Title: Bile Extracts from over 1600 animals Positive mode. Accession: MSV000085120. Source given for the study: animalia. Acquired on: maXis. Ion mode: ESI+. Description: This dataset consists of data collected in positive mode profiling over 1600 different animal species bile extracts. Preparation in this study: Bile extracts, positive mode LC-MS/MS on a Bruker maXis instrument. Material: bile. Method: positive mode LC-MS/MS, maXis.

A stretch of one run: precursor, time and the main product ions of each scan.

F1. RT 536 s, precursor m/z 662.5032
193.1225 14
209.1151 51
235.1309 100
236.1322 15
261.1457 74
262.1483 16
265.1407 58
333.2389 32
334.2401 10
349.2312 27
545.3773 11
659.4802 26
660.4901 21
662.5092 11

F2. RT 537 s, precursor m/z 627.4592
209.1155 13
249.1454 18
319.2265 11
331.2246 7
333.2025 23
334.2093 4
335.2180 22
347.2200 16
349.2338 100
625.4479 7
627.4597 28

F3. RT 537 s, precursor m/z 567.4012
201.0910 100
202.0940 16
209.1173 15
219.0997 7
261.1460 58
262.1509 10
275.1561 13
324.2061 11
331.2284 10
353.1786 6
353.2135 9
425.2641 12
439.2459 6
567.3994 15

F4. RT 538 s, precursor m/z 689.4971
184.0757 100
209.1180 60
221.1175 36
235.1304 27
248.1351 16
249.1453 16
251.1257 48
261.1442 19
309.1701 33
333.2419 20
349.2340 29
379.2458 34
575.3890 33
631.4858 23

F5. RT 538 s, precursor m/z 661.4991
209.1153 38
221.1153 74
235.1311 56
236.1358 9
249.1458 10
261.1454 71
262.1499 12
263.1264 8
265.1401 100
266.1447 12
333.2383 30
349.2334 24
659.4801 23
661.4978 17

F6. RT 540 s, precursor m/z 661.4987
209.1149 17
221.1148 37
222.1166 5
235.1307 20
261.1449 35
262.1526 5
265.1398 100
266.1429 11
333.2365 17
349.2340 13
365.2285 4
659.4852 11
661.5001 9

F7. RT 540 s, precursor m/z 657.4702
209.1139 43
221.1143 28
235.1297 18
261.1459 100
262.1491 11
263.1265 25
265.1399 78
333.2330 20
349.2280 16
365.2317 11
373.2325 12
545.3813 12
655.4847 22
657.4653 31

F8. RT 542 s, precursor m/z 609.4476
317.2066 100
318.2111 20
606.4780 11
607.4766 4

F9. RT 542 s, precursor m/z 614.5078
245.1010 5
283.2643 4
317.2066 10
318.2130 19
319.2074 9
320.2144 3
321.2026 5
321.2391 10
322.2376 4
331.2268 9
333.2422 12
334.2430 5
335.2242 3
614.5112 100

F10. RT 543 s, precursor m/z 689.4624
184.0738 100
209.1134 39
221.1115 26
235.1295 19
251.1300 13
261.1497 19
263.1221 14
289.1718 13
307.1514 29
349.2303 22
379.2267 12
631.4947 11
686.4728 11
687.5237 17

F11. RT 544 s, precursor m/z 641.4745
209.1214 11
311.2992 6
317.2026 13
329.2089 7
331.2246 12
335.2216 9
347.2224 17
348.2236 6
349.2327 100
350.2353 25
351.2490 38
363.2490 8
541.3696 7
641.4745 100

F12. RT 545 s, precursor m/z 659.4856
191.1066 10
209.1153 13
221.1145 43
235.1309 100
236.1326 10
261.1455 20
263.1254 56
263.1622 9
264.1255 8
265.1414 23
333.2359 25
349.2319 16
657.5050 15
659.4885 14

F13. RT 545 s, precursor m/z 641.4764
209.1169 7
249.1424 5
299.1211 6
317.2091 8
331.2281 23
332.2227 5
347.2005 16
349.2324 63
350.1929 6
350.2318 20
351.2478 57
352.2476 7
639.4149 6
641.4759 100

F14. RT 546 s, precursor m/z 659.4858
209.1160 11
221.1156 50
235.1315 94
236.1339 12
261.1458 15
263.1245 100
264.1264 15
265.1415 13
277.1411 10
291.1583 12
333.2398 19
349.2332 11
657.4965 10
659.4865 11

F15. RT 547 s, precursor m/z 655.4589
221.1140 20
235.1297 33
261.1460 32
263.1261 100
275.1253 75
277.1397 26
291.1519 23
333.2414 16
345.2034 9
347.2171 11
349.2307 15
373.2306 21
375.2447 18
653.4842 9

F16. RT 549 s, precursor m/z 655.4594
221.1156 27
235.1310 19
261.1480 16
263.1251 100
275.1240 32
277.1411 62
278.1390 7
291.1542 43
305.1629 7
333.2363 11
349.2274 16
373.2332 20
375.2495 18
653.4781 11

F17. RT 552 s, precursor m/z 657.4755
209.1161 24
221.1175 22
235.1301 41
261.1494 10
263.1268 100
265.1444 8
277.1358 16
291.1545 20
333.2445 16
349.2363 13
373.2315 13
375.2483 15
655.4146 8
655.4871 25

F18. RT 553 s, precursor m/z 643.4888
209.1122 21
235.1361 6
263.1620 8
264.2710 9
319.2206 6
323.1865 6
333.2316 8
349.2294 8
351.2443 9
361.2347 13
363.2488 100
364.2448 22
640.4860 9
641.4767 8

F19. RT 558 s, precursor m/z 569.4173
158.9645 14
201.0884 100
202.0903 9
217.0846 6
221.0744 8
221.1167 50
222.1141 12
235.1328 9
243.1302 10
249.1492 7
261.1405 5
287.1188 6
322.2267 5
567.4468 5

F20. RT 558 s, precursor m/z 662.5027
209.1167 91
221.1146 95
235.1296 100
251.1260 63
261.1423 25
263.1244 62
265.1401 57
333.2359 31
347.2075 27
349.2325 67
379.2471 59
659.4980 44
660.4875 51
662.5014 99

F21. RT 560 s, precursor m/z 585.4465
215.1012 14
329.2066 11
331.1407 4
331.2220 100
332.2238 17
333.2354 5
585.4489 60

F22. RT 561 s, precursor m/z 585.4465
215.1039 18
221.1177 6
235.1307 8
293.1929 4
329.2074 18
331.2203 100
332.2285 17
333.2354 9
334.2421 5
585.4441 78

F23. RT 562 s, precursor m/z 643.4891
209.1187 4
261.1465 4
333.2328 8
347.2187 8
349.2316 41
350.2415 8
351.1616 4
351.2487 83
352.2485 12
361.2308 10
363.2476 18
364.2469 3
641.4625 5
643.4871 100

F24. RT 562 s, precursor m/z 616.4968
303.2286 8
317.2386 7
319.2224 9
321.2361 100
322.2413 21
331.2226 43
332.2261 20
333.2272 8
335.2554 7
613.4703 10
614.4692 8
616.4988 13

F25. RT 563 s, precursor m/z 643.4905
209.1197 6
331.2219 4
347.2177 4
349.2318 27
350.2428 6
351.2497 78
352.2482 12
361.2307 13
362.2360 7
363.1965 4
363.2553 14
641.4696 4
643.4897 100

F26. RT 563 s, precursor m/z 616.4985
317.2427 8
319.2211 16
320.2272 6
321.2384 100
322.2430 18
331.2224 40
332.2246 16
333.2355 19
335.2486 7
363.2447 12
560.5031 9
613.4727 13
614.4802 12
616.4990 16

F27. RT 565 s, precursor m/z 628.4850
333.2381 4
337.2337 4
347.2195 7
349.2243 13
560.2702 5
560.3713 7
560.4172 13
560.5005 100
561.5010 33
562.5045 9
625.4380 5
625.4799 9

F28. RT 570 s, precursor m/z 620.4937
209.1156 70
210.1121 6
263.1616 10
334.2491 11
363.2484 100
364.2477 18
413.9763 6
477.9975 6
540.0032 15
558.0153 8
617.4974 16
618.4778 7
618.5060 9
620.4882 16

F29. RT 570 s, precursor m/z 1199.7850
226.9468 10
325.2216 4
426.2022 4
430.9168 6
611.4671 7
612.4665 4
613.4760 5
616.5056 4
676.3713 5
725.5511 8
726.5482 5
727.5618 4
832.5988 4
1199.7821 100

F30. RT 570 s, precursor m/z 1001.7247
209.1136 47
235.1268 18
261.1473 42
263.1244 35
264.1354 16
265.1392 100
347.2181 14
349.2316 57
350.2386 15
365.2268 16
501.3539 12
535.3568 13
573.3734 15
589.3657 13
